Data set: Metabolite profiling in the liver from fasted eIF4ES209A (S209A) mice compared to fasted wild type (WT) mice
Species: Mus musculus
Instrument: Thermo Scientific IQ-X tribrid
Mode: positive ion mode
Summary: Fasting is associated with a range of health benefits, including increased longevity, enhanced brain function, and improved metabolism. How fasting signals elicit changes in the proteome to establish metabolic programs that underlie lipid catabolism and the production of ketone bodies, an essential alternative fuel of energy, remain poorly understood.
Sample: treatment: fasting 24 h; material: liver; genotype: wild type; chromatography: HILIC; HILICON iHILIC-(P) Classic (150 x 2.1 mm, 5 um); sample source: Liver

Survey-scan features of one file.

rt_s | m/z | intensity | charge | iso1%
179 | 139.075 | 2.6e4 | - | -
179 | 340.394 | 2.6e4 | - | -
180 | 226.082 | 2.0e5 | 1 | 11
180 | 430.405 | 1.2e5 | 1 | 36
180 | 327.123 | 8.9e4 | - | -
180 | 286.140 | 8.7e4 | - | -
180 | 174.113 | 7.5e4 | - | -
180 | 370.369 | 6.7e4 | - | -
180 | 278.114 | 6.7e4 | - | -
180 | 410.327 | 6.3e4 | - | -
180 | 197.059 | 4.5e4 | - | -
180 | 328.094 | 4.3e4 | - | -
180 | 217.082 | 4.0e4 | - | -
180 | 186.076 | 3.2e4 | - | -
180 | 361.126 | 3.0e4 | - | -
180 | 128.107 | 2.9e4 | - | -
180 | 344.068 | 2.8e4 | - | -
180 | 256.117 | 2.4e4 | - | -
182 | 245.113 | 2.5e5 | - | -
182 | 142.086 | 1.6e5 | - | -
182 | 266.124 | 1.3e5 | - | -
182 | 215.103 | 9.6e4 | - | -
182 | 255.098 | 7.7e4 | - | -
182 | 304.151 | 7.4e4 | - | -
182 | 428.389 | 5.5e4 | 1 | 43
182 | 227.103 | 5.2e4 | - | -
182 | 298.347 | 3.8e4 | - | -
183 | 116.071 | 2.4e5 | - | -
183 | 166.098 | 2.1e5 | 1 | 10
183 | 100.076 | 1.2e5 | - | -
183 | 113.071 | 1.1e5 | - | -
183 | 390.338 | 7.3e4 | - | -
183 | 294.145 | 3.3e4 | - | -
183 | 262.111 | 2.8e4 | - | -
183 | 165.991 | 2.7e4 | - | -
185 | 128.071 | 1.7e5 | - | -
185 | 145.097 | 9.8e4 | - | -
185 | 224.059 | 3.8e4 | - | -
185 | 111.044 | 3.2e4 | - | -
185 | 137.071 | 2.5e4 | - | -
186 | 180.069 | 7.8e4 | - | -
186 | 164.092 | 7.3e4 | - | -
186 | 157.170 | 6.4e4 | - | -
186 | 86.096 | 6.0e4 | - | -
186 | 186.129 | 5.8e4 | - | -
186 | 155.082 | 5.7e4 | - | -
186 | 239.101 | 5.4e4 | - | -
186 | 290.142 | 5.4e4 | - | -
186 | 191.049 | 5.0e4 | - | -
186 | 253.119 | 4.9e4 | - | -
186 | 312.363 | 4.8e4 | - | -
186 | 144.138 | 4.7e4 | - | -
186 | 176.038 | 4.6e4 | - | -
186 | 110.060 | 4.6e4 | - | -
186 | 395.203 | 4.3e4 | - | -
186 | 386.327 | 4.3e4 | - | -
186 | 178.108 | 2.9e4 | - | -
186 | 174.076 | 2.9e4 | - | -
188 | 143.118 | 1.8e5 | - | -
188 | 416.390 | 3.6e4 | - | -
189 | 366.338 | 3.4e5 | 1 | 29
189 | 148.043 | 2.3e5 | - | -
189 | 304.212 | 1.7e5 | 1 | 16
189 | 254.118 | 1.7e5 | 1 | 17
189 | 103.087 | 1.1e5 | - | -
189 | 384.312 | 9.9e4 | 1 | 26
189 | 212.108 | 9.1e4 | - | -
189 | 112.076 | 8.7e4 | - | -
189 | 279.134 | 6.6e4 | - | -
189 | 233.077 | 4.2e4 | - | -
189 | 236.092 | 4.2e4 | - | -
189 | 125.082 | 3.6e4 | - | -
189 | 211.997 | 3.3e4 | - | -
189 | 139.087 | 3.2e4 | - | -
189 | 184.060 | 2.5e4 | - | -
191 | 234.134 | 3.9e5 | 1 | 9
191 | 302.197 | 2.4e5 | 1 | 17
191 | 332.332 | 2.3e5 | 1 | 24
191 | 199.108 | 1.5e5 | - | -
191 | 216.123 | 1.4e5 | - | -
191 | 115.075 | 1.0e5 | - | -
191 | 76.039 | 8.2e4 | - | -
191 | 196.064 | 6.7e4 | - | -
191 | 252.109 | 5.6e4 | - | -
191 | 202.071 | 4.7e4 | - | -
191 | 382.296 | 4.1e4 | - | -
191 | 259.165 | 3.0e4 | - | -
191 | 227.971 | 3.0e4 | - | -
191 | 257.113 | 2.9e4 | - | -
191 | 401.103 | 2.5e4 | - | -
191 | 345.144 | 2.5e4 | - | -
192 | 137.046 | 2.3e5 | - | -
192 | 168.033 | 5.4e4 | - | -
192 | 126.022 | 4.2e4 | - | -
192 | 200.092 | 3.5e4 | - | -
192 | 113.035 | 2.9e4 | - | -
194 | 206.118 | 7.9e4 | - | -
194 | 130.061 | 4.8e4 | - | -
194 | 316.151 | 4.6e4 | - | -
194 | 364.322 | 3.1e4 | - | -
